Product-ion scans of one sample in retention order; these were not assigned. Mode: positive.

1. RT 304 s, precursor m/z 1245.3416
strong (>30%): 431.2763 839.5608 840.5656
medium (5-30%): 391.2892 426.3022 429.2620 432.2801 447.2641 818.6150 835.3862 835.5363 836.5177 837.5475 838.5549

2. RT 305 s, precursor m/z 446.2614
strong (>30%): 124.0800 140.1103 253.1884
medium (5-30%): 119.0863 135.1212 142.1307 159.1130 161.1157 227.1391 235.1781 254.1948 355.2623 429.2329 446.2660

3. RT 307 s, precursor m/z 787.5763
strong (>30%): 361.2827 379.2939
medium (5-30%): 362.2868 380.2964
weak (<5%): 290.2079 339.1530 344.2535 363.2846 365.1616 379.1962 381.1773 381.2501 381.2961 532.2302

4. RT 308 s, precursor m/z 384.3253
strong (>30%): 348.2880 349.2926
medium (5-30%): 91.0614 93.0743 95.0901 105.0780 107.0914 109.1019 121.1048 133.1049 231.2114 330.2776 350.2922 365.3123

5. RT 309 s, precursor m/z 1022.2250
strong (>30%): 373.2722 391.2827 817.5813 818.5842
medium (5-30%): 355.2608 374.2759 392.2854 819.5887
weak (<5%): 356.2667 393.2891 799.5723 820.5869

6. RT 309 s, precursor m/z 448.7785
strong (>30%): 355.2605 447.2407
medium (5-30%): 131.0874 147.1181 159.1184 193.1271 318.1373 337.2514 356.2614 373.2694 411.2186 429.2315 446.2555 446.7742

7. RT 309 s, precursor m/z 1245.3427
strong (>30%): 426.3201 431.2756 836.5562 837.0607 837.5563 839.5612 840.5652
medium (5-30%): 373.2728 391.2846 427.3232 817.5785 818.5869 838.0698 841.5745

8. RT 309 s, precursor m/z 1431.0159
strong (>30%): 817.5800 818.5828
medium (5-30%): 391.2817 819.5856
weak (<5%): 373.2695 392.2870 820.5883

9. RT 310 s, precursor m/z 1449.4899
strong (>30%): 817.5745 836.5549 837.0616 837.5687 839.5595 840.5669 1041.2068
medium (5-30%): 426.3175 818.5893 838.0640 841.5675 1040.7028 1041.7008 1042.2183

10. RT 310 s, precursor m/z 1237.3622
strong (>30%): 373.2734 391.2821 817.5810 818.5833 839.5610 840.5669
medium (5-30%): 374.2742 392.2889 426.3153 427.3250 431.2749 432.2784 819.5906 841.5707

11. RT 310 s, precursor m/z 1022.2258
strong (>30%): 373.2714 391.2821 817.5810
medium (5-30%): 355.2627 374.2776 392.2864 818.5858 819.5858
weak (<5%): 356.2658 393.2864 613.2813 618.2344 820.5846

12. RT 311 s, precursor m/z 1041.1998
strong (>30%): 373.2728 632.4087 632.9146 633.4147 836.5594 837.0566 837.5621
medium (5-30%): 374.2802 391.2811 618.2340 634.4109 817.5859 838.0585 861.5491

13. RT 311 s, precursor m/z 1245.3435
strong (>30%): 426.3201 836.5584 837.0593 839.5643 840.5623
medium (5-30%): 391.2854 427.3261 431.2751 632.4074 817.5840 818.5899 837.5591 838.0642 841.5699

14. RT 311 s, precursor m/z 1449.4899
strong (>30%): 817.5824 836.5609 837.0743 837.5683 839.5647 840.5582 1041.2072
medium (5-30%): 373.2766 426.3140 427.3215 431.2707 838.5686 1042.2355 1042.4862

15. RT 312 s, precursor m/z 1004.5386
strong (>30%): 462.2673 463.2669 480.2762 498.2866 499.2882
medium (5-30%): 337.2499 464.2813 478.2598 481.2784 482.2842 496.2670 500.2858 516.2963 596.2519

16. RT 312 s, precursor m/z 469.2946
strong (>30%): 355.2617 431.2740 447.2408 465.2496
medium (5-30%): 305.2095 337.2508 356.2627 373.2697 429.2289 437.2728 446.2778 446.7810 448.2415 466.3156

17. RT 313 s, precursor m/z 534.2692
strong (>30%): 447.2423 465.2494
medium (5-30%): 116.0729 355.2720 411.2106 429.2291 430.2331 448.2468 466.2575 483.2597 484.2756 531.3361 532.3356 532.3636

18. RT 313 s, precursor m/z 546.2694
strong (>30%): 123.0484 305.2083 466.3132 467.3174
medium (5-30%): 85.0343 124.0788 187.1475 233.1472 253.1904 277.2172 306.2148 407.2414 468.3206 543.3182

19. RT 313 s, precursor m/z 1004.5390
strong (>30%): 462.2658 480.2780 498.2863
medium (5-30%): 337.2533 463.2680 478.2621 481.2798 496.2697 499.2864 514.2816 516.2988 594.2344 596.2504 597.2561

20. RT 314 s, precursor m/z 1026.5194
strong (>30%): 520.2665 521.2704 538.2776 618.2325
medium (5-30%): 431.2793 462.2681 498.2925 522.2820 534.3206 616.2259 618.3323 619.2340 621.2493 621.3253

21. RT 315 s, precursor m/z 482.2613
strong (>30%): 158.0965 176.1089 188.1442 289.1891
medium (5-30%): 86.1015 120.0853 130.0704 132.0832 160.0760 160.1149 169.1381 177.1142 203.1194 245.1608

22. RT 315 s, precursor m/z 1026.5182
strong (>30%): 520.2766 618.2378 619.2379
medium (5-30%): 391.2785 431.2761 462.2614 498.2878 521.2853 522.2726 533.3157 539.2844 613.2906 614.2802 620.2326

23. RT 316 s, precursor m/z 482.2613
strong (>30%): 158.0977 176.1081 188.1441 289.1908
medium (5-30%): 86.1017 120.0830 126.1305 132.0838 160.0770 169.1358 177.1099 189.1469 245.1628 290.1924

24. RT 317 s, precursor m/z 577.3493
strong (>30%): 505.3376 577.3527
medium (5-30%): 116.0753 148.0077 149.1323 180.1119 289.1976 317.1763 355.2640 434.0943 465.2436 506.3369 511.2489 575.3113

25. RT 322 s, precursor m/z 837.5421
strong (>30%): 429.2598 431.2747
medium (5-30%): 355.2602 373.2744 374.2741 430.2638 432.2780 449.2841
weak (<5%): 356.2645 357.2637 433.2929 447.2734

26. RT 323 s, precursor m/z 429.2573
strong (>30%): 355.2635 429.2580
medium (5-30%): 91.0586 133.1043 135.1189 145.1050 147.1185 159.1185 161.1316 199.1492 227.1449 273.1870 337.2545 356.2654

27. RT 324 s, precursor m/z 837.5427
strong (>30%): 429.2572 431.2739
medium (5-30%): 355.2602 373.2712 430.2609 432.2765 449.2853
weak (<5%): 374.2710 375.2847 381.3116 391.2773 426.3180 433.2835 447.2686

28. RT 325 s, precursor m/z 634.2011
strong (>30%): 502.2603 520.2733 536.2349 537.2350
medium (5-30%): 135.1198 180.1022 180.1234 355.2597 429.2558 484.2469 511.2166 538.2271 538.2945 554.2478

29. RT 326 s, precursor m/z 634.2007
strong (>30%): 536.2358
medium (5-30%): 116.0756 135.0867 180.1039 208.9591 259.1272 337.2505 353.0110 371.1725 502.2681 520.2693 521.2680 537.2432 538.2701

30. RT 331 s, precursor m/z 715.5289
strong (>30%): 369.2574 370.2634
medium (5-30%): 177.0566 180.0995 181.1070 310.2388 355.2546 385.2229 518.2173 536.2308 537.2322 538.2381 588.3261 690.1584

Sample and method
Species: Mus musculus
MS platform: maXis 4G
Preparation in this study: Samples extracted with methanol-water (7:3) with sulfadimethoxine internal standard; reverse phase C18 LC-MS on a maXis qTOF, positive electrospray.
This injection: material: feces; time: time point 1; extract: methanol-water (7:3); treatment: taurocholic acid gavage
Data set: Bile acids gavage experiment
MassIVE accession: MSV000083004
